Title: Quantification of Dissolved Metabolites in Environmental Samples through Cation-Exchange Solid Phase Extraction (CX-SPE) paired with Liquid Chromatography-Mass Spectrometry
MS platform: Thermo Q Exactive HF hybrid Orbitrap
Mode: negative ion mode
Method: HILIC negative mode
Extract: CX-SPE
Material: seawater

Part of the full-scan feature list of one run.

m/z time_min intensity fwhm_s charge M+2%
93.008 9.66 1.4e5 9 - -
198.078 9.66 1.4e5 14 - -
121.040 9.66 1.3e5 12 - -
190.073 9.66 1.2e5 10 - -
116.024 9.66 1.1e5 9 - -
202.073 9.66 9.9e4 9 - -
160.062 9.66 9.1e4 8 - -
162.078 9.66 8.8e4 12 - -
152.046 9.66 8.5e4 7 - -
174.078 9.66 8.5e4 6 - -
76.987 9.66 8.0e4 10 - -
119.060 9.66 7.8e4 11 - -
158.046 9.66 7.3e4 9 - -
84.019 9.66 7.0e4 8 - -
137.046 9.66 5.9e4 4 - -
148.062 9.66 5.5e4 8 - -
94.040 9.66 5.2e4 10 - -
243.100 9.66 4.8e4 11 - -
109.051 9.66 4.6e4 9 - -
159.030 9.66 4.5e4 25 - -
151.051 9.66 4.3e4 11 - -
76.003 9.66 4.2e4 5 - -
150.030 9.66 4.1e4 12 - -
113.023 9.66 4.1e4 16 - -
200.057 9.66 4.0e4 7 - -
104.024 9.68 4.4e4 9 - -
141.001 9.69 1.2e5 13 - -
94.962 9.69 5.1e4 23 - -
184.109 9.69 4.3e4 16 - -
215.997 9.71 4.3e4 15 - -
90.009 9.73 2.2e5 4 - -
221.024 9.73 6.4e4 10 - -
118.014 9.74 1.8e5 10 - -
233.155 9.74 4.7e4 27 - -
216.993 9.77 8.8e4 10 - -
121.954 9.77 4.5e4 10 - -
171.102 9.77 3.9e4 21 - -
138.981 9.79 1.6e5 10 - -
193.050 9.79 6.1e4 14 - -
61.036 9.79 5.4e4 10 - -
114.935 9.80 1.6e5 33 - -
270.996 9.82 2.4e5 11 - -
78.973 9.82 5.0e4 58 - -
233.103 9.82 4.1e4 24 - -
127.025 9.83 4.8e4 9 - -
378.146 9.83 4.5e4 20 - -
272.019 9.87 1.7e5 115 - -
152.035 9.87 4.7e4 15 - -
246.008 9.87 4.1e4 13 - -
113.060 9.88 8.6e4 15 - -
61.027 9.88 6.5e4 20 - -
76.003 9.88 4.8e4 5 - -
107.043 9.90 2.3e5 9 - -
163.040 9.90 4.8e4 10 - -
162.030 9.90 4.0e4 55 - -
167.053 9.92 1.2e5 22 - -
61.009 9.92 4.2e4 24 - -
87.019 9.93 1.8e5 10 - -
207.030 9.93 9.2e4 11 - -
203.093 9.93 8.9e4 38 - -
143.071 9.93 6.3e4 26 - -
94.997 9.93 5.5e4 56 - -
107.037 9.95 4.2e4 11 - -
107.024 9.96 2.4e5 28 - -
141.000 9.96 1.1e5 13 - -
84.019 9.96 6.3e4 19 - -
79.029 9.96 5.5e4 14 - -
178.062 9.96 5.4e4 6 - -
211.074 9.96 5.1e4 14 - -
193.073 9.96 4.8e4 18 - -
117.045 9.96 4.3e4 12 - -
125.071 9.96 4.1e4 10 - -
84.044 9.96 4.0e4 7 - -
210.008 9.99 6.0e4 10 - -
139.975 9.99 4.4e4 47 - -
364.890 9.99 4.3e4 23 - -
82.960 9.99 3.9e4 30 - -
61.002 10.01 1.3e5 8 - -
94.963 10.01 5.2e4 46 - -
340.944 10.01 5.1e4 8 - -
178.493 10.01 4.3e4 8 - -
171.102 10.04 3.9e4 10 - -
93.008 10.06 1.8e5 9 - -
185.083 10.06 1.1e5 18 - -
188.094 10.06 5.3e4 23 - -
114.935 10.07 1.4e5 19 - -
354.996 10.07 5.4e4 12 - -
177.991 10.09 1.9e5 10 - -
212.133 10.09 6.9e4 39 - -
170.082 10.09 4.1e4 4 - -
118.050 10.10 9.0e4 14 - -
251.995 10.10 5.4e4 11 - -
184.991 10.10 5.3e4 15 - -
413.049 10.10 5.1e4 10 - -
210.059 10.12 1.7e5 22 - -
243.088 10.12 4.2e4 13 - -
61.997 10.13 3.1e5 4 - -
197.083 10.13 4.3e4 8 - -
93.045 10.13 3.9e4 16 - -
167.053 10.15 1.0e5 8 - -
212.019 10.15 8.3e4 63 - -
207.992 10.15 5.5e4 10 - -
61.017 10.17 7.6e4 29 - -
80.916 10.17 4.0e4 13 - -
175.062 10.18 2.9e5 10 - -
159.067 10.18 2.8e5 30 - -
199.007 10.18 2.6e5 8 - -
108.019 10.18 2.5e5 9 - -
135.067 10.18 2.5e5 5 - -
162.067 10.18 2.5e5 10 - -
186.078 10.18 2.3e5 52 - -
90.009 10.18 2.1e5 15 - -
179.057 10.18 1.9e5 5 - -
202.073 10.18 1.8e5 5 - -
160.051 10.18 1.7e5 10 - -
177.078 10.18 1.6e5 18 - -
187.062 10.18 1.6e5 76 - -
149.046 10.18 1.6e5 10 - -
172.062 10.18 1.6e5 10 - -
96.056 10.18 1.6e5 28 - -
200.094 10.18 1.5e5 5 - -
119.024 10.18 1.5e5 8 - -
216.089 10.18 1.4e5 8 - -
160.062 10.18 1.3e5 9 - -
88.003 10.18 1.2e5 9 - -
225.089 10.18 1.2e5 9 - -
178.062 10.18 1.1e5 7 - -
84.019 10.18 1.1e5 9 - -
135.056 10.18 1.1e5 16 - -
152.046 10.18 1.1e5 16 - -
191.057 10.18 1.0e5 8 - -
183.067 10.18 1.0e5 18 - -
205.073 10.18 9.8e4 4 - -
116.024 10.18 9.8e4 21 - -
228.089 10.18 9.5e4 12 - -
127.050 10.18 9.4e4 29 - -
134.864 10.18 9.1e4 7 - -
138.030 10.18 8.9e4 18 - -
88.987 10.18 8.1e4 10 - -
156.056 10.18 8.1e4 7 - -
174.067 10.18 8.0e4 26 - -
89.013 10.18 8.0e4 23 - -
164.046 10.18 7.8e4 16 - -
119.061 10.18 7.8e4 28 - -
149.083 10.18 7.6e4 4 - -
125.899 10.18 7.6e4 20 - -
174.078 10.18 7.5e4 17 - -
94.040 10.18 7.4e4 13 - -
239.106 10.18 7.4e4 18 - -
164.082 10.18 7.3e4 30 - -
188.057 10.18 7.1e4 30 - -
191.094 10.18 7.1e4 12 - -
237.089 10.18 6.6e4 14 - -
204.089 10.18 6.5e4 11 - -
176.082 10.18 6.2e4 8 - -
217.072 10.18 6.2e4 32 - -
122.071 10.18 6.0e4 34 - -
218.068 10.18 5.8e4 4 - -
219.088 10.18 5.7e4 26 - -
142.040 10.18 5.7e4 21 - -
98.966 10.18 5.5e4 19 - -
255.100 10.18 5.5e4 38 - -
117.045 10.18 5.5e4 14 - -
242.105 10.18 5.4e4 29 - -
137.046 10.18 5.3e4 19 - -
152.082 10.18 5.3e4 7 - -
170.046 10.18 5.2e4 8 - -
151.051 10.18 5.1e4 27 - -
158.072 10.18 5.0e4 105 - -
100.003 10.18 4.9e4 24 - -
115.029 10.18 4.8e4 48 - -
112.051 10.18 4.8e4 6 - -
226.073 10.18 4.7e4 22 - -
223.073 10.18 4.7e4 17 - -
180.077 10.18 4.7e4 25 - -
241.084 10.18 4.7e4 12 - -
211.074 10.18 4.4e4 9 - -
135.019 10.18 4.3e4 12 - -
158.054 10.18 4.0e4 7 - -
150.067 10.20 2.9e5 44 - -
166.014 10.20 2.8e5 10 - -
124.051 10.20 2.6e5 18 - -
147.067 10.20 2.2e5 10 - -
189.078 10.20 2.0e5 32 - -
144.056 10.20 1.7e5 10 - -
198.078 10.20 1.7e5 10 - -
146.072 10.20 1.5e5 10 - -
97.040 10.20 1.4e5 43 - -
108.056 10.20 1.4e5 8 - -
121.040 10.20 1.4e5 16 - -
111.019 10.20 1.1e5 17 - -
167.053 10.20 9.5e4 7 - -
162.078 10.20 8.3e4 7 - -
153.981 10.20 7.8e4 10 - -
210.078 10.20 7.7e4 18 - -
150.030 10.20 7.6e4 18 - -
165.078 10.20 7.2e4 13 - -
151.062 10.20 6.6e4 9 - -
139.051 10.20 6.6e4 28 - -
140.046 10.20 6.5e4 44 - -
123.019 10.20 6.3e4 33 - -
243.100 10.20 6.2e4 26 - -
193.073 10.20 6.2e4 8 - -
229.084 10.20 5.0e4 11 - -
145.983 10.20 4.8e4 22 - -
158.035 10.20 4.5e4 33 - -
224.094 10.20 4.3e4 66 - -
155.035 10.20 3.9e4 10 - -
138.066 10.21 1.9e5 27 - -
114.019 10.21 1.2e5 20 - -
134.071 10.21 9.6e4 27 - -
163.040 10.21 7.9e4 11 - -
99.055 10.21 7.8e4 25 - -
95.060 10.21 5.2e4 20 - -
122.024 10.21 4.8e4 33 - -
141.066 10.21 4.5e4 29 - -
155.045 10.21 4.5e4 13 - -
207.030 10.23 1.6e5 10 - -
102.055 10.23 1.1e5 295 - -
161.083 10.23 9.1e4 39 - -
69.008 10.23 9.0e4 15 - -
98.035 10.23 6.8e4 14 - -
84.027 10.23 5.2e4 94 - -
79.029 10.23 4.7e4 8 - -
115.050 10.23 4.7e4 10 - -
132.020 10.23 4.3e4 4 - -
205.504 10.23 3.9e4 10 - -
61.027 10.24 7.0e4 27 - -
113.023 10.24 4.1e4 38 - -
147.044 10.26 9.0e4 8 - -
191.035 10.26 8.3e4 10 - -
92.032 10.26 5.3e4 47 - -
82.960 10.26 4.8e4 22 - -
213.010 10.26 4.2e4 10 - -
250.145 10.26 4.0e4 32 - -
141.000 10.28 1.4e5 50 - -
127.025 10.28 7.6e4 10 - -
287.912 10.28 5.1e4 47 - -
233.155 10.28 3.9e4 31 - -
227.102 10.28 3.9e4 9 - -
179.997 10.29 2.0e5 8 - -
61.116 10.29 1.9e5 18 - -
339.121 10.29 7.0e4 13 - -
209.046 10.29 5.6e4 10 - -
364.890 10.29 4.8e4 19 - -
537.213 10.29 4.5e4 34 - -
168.024 10.31 4.2e4 11 - -
125.035 10.33 1.2e5 17 - -
201.015 10.33 1.1e5 13 - -
167.053 10.33 1.0e5 5 - -
184.007 10.33 7.4e4 44 - -
104.024 10.33 6.6e4 21 - -
230.105 10.33 6.6e4 16 - -
61.001 10.34 3.0e5 6 - -
139.965 10.36 1.0e5 4 - -
307.065 10.36 5.4e4 10 - -
97.971 10.37 7.6e4 8 - -
215.010 10.37 4.7e4 11 - -
202.499 10.39 8.2e4 8 - -
114.935 10.40 1.4e5 11 - -
202.002 10.42 6.1e4 10 - -
122.002 10.42 5.9e4 5 - -
348.870 10.44 6.2e4 41 - -
94.963 10.45 4.5e4 7 - -
125.899 10.47 6.6e4 12 - -
122.035 10.48 3.1e5 32 - -
114.019 10.48 1.3e5 39 - -
195.030 10.48 9.7e4 9 - -
128.034 10.48 7.8e4 25 - -
169.052 10.48 5.2e4 35 - -
135.019 10.48 5.0e4 12 - -
159.030 10.48 4.7e4 47 - -
134.894 10.48 4.5e4 12 - -
167.053 10.50 8.8e4 10 - -
94.997 10.52 5.2e4 28 - -
61.004 10.53 4.2e4 13 - -
126.030 10.53 4.1e4 19 - -
61.996 10.55 3.0e5 4 - -
223.003 10.55 1.0e5 9 - -
215.093 10.55 4.1e4 16 - -
198.954 10.55 3.9e4 22 - -
114.935 10.56 1.3e5 16 - -
212.131 10.58 7.1e4 10 - -
215.056 10.58 6.8e4 13 - -
80.011 10.60 2.7e5 905 - -
165.040 10.60 1.1e5 37 - -
138.981 10.61 1.1e5 10 - -
61.027 10.63 5.5e4 14 - -
66.009 10.66 2.7e5 6 - -
69.008 10.66 8.2e4 12 - -
94.004 10.66 6.6e4 9 - -
76.003 10.66 6.3e4 7 - -
104.024 10.66 6.1e4 8 - -
79.029 10.66 4.5e4 9 - -
93.045 10.66 4.0e4 22 - -
146.055 10.67 6.6e4 7 - -
230.013 10.67 4.2e4 12 - -
155.059 10.69 2.8e5 30 - -
312.012 10.71 1.3e5 113 - -
154.061 10.71 7.9e4 35 - -
157.086 10.71 4.2e4 14 - -
156.951 10.71 4.1e4 30 - -
230.105 10.72 4.5e4 22 - -
116.034 10.72 3.9e4 70 - -
225.999 10.74 1.4e5 12 - -
61.017 10.74 8.7e4 12 - -
179.034 10.74 6.9e4 9 - -
119.946 10.74 6.0e4 100 - -
155.009 10.74 4.7e4 9 - -
135.044 10.77 6.2e4 13 - -
142.040 10.77 6.0e4 14 - -
243.100 10.77 4.2e4 10 - -
337.907 10.80 1.5e5 212 - -
167.053 10.80 6.4e4 10 - -
114.935 10.82 1.5e5 11 - -
170.028 10.82 4.4e4 32 - -
94.963 10.82 3.9e4 11 - -
125.899 10.83 7.4e4 32 - -
131.045 10.83 4.8e4 17 - -
88.039 10.87 7.5e4 11 - -
202.997 10.87 5.4e4 12 - -
137.046 10.88 4.2e4 6 - -
205.072 10.90 1.0e5 9 - -
204.913 10.90 5.5e4 56 - -
196.025 10.90 4.5e4 10 - -
180.926 10.90 4.4e4 45 - -
98.966 10.90 4.3e4 32 - -
99.044 10.91 1.3e5 15 - -
61.027 10.91 6.5e4 23 - -
141.000 10.93 1.1e5 12 - -
145.061 10.93 6.9e4 19 - -
212.017 10.93 6.4e4 40 - -
167.053 10.93 5.4e4 11 - -
74.961 10.93 4.4e4 52 - -
151.985 10.99 8.3e4 9 - -
61.017 10.99 4.3e4 7 - -
199.007 11.03 8.6e4 20 - -
94.963 11.03 4.8e4 9 - -
114.935 11.04 1.2e5 9 - -
417.976 11.04 4.3e4 16 - -
184.020 11.06 8.8e4 9 - -
189.981 11.06 6.5e4 9 - -
76.003 11.06 5.6e4 17 - -
94.004 11.06 5.2e4 8 - -
79.029 11.06 4.7e4 12 - -
114.004 11.07 2.6e5 10 - -
66.009 11.07 1.9e5 11 - -
110.043 11.07 7.1e4 12 - -
110.024 11.07 6.0e4 90 - -
182.047 11.07 4.1e4 8 - -
377.984 11.09 7.4e4 42 - -
212.133 11.11 6.0e4 19 - -
146.965 11.12 1.3e5 73 - -
203.489 11.12 6.2e4 13 - -
167.053 11.12 6.1e4 49 - -
193.014 11.12 4.7e4 16 - -
114.935 11.14 1.1e5 9 - -
61.002 11.15 1.6e5 4 - -
294.904 11.15 1.2e5 43 - -
61.027 11.15 7.4e4 17 - -
334.897 11.15 6.5e4 30 - -
244.906 11.15 5.8e4 24 - -
69.008 11.17 7.2e4 35 - -
191.989 11.17 4.3e4 17 - -
94.029 11.20 1.3e5 164 - -
122.975 11.20 6.7e4 7 - -
151.051 11.20 4.2e4 57 - -
183.008 11.23 1.0e5 8 - -
197.999 11.23 6.2e4 11 - -
125.899 11.25 8.2e4 37 - -
199.007 11.27 1.2e5 5 - -
272.884 11.27 4.8e4 13 - -
117.928 11.27 3.9e4 5 - -
90.009 11.28 2.2e5 6 - -
201.078 11.28 1.0e5 5 - -
140.046 11.28 7.8e4 21 - -
76.003 11.28 7.6e4 6 - -
76.987 11.28 7.4e4 25 - -
120.019 11.28 6.6e4 11 - -
107.037 11.28 6.0e4 14 - -
94.004 11.28 5.8e4 8 - -
95.060 11.28 5.2e4 16 - -
104.024 11.28 5.1e4 21 - -
199.062 11.28 4.9e4 18 - -
193.073 11.28 4.9e4 26 - -
84.027 11.28 4.3e4 12 - -
241.085 11.28 4.1e4 7 - -
225.089 11.30 7.4e4 6 - -
118.941 11.30 4.0e4 7 - -
141.000 11.31 1.3e5 18 - -
104.034 11.31 9.3e4 30 - -
180.030 11.31 6.7e4 8 - -
84.019 11.31 5.8e4 24 - -
94.997 11.31 5.3e4 5 - -
195.008 11.31 5.1e4 9 - -
157.061 11.31 4.2e4 10 - -
138.940 11.33 4.6e4 8 - -
114.935 11.35 1.2e5 12 - -
204.089 11.35 5.8e4 21 - -
395.006 11.35 4.8e4 7 - -
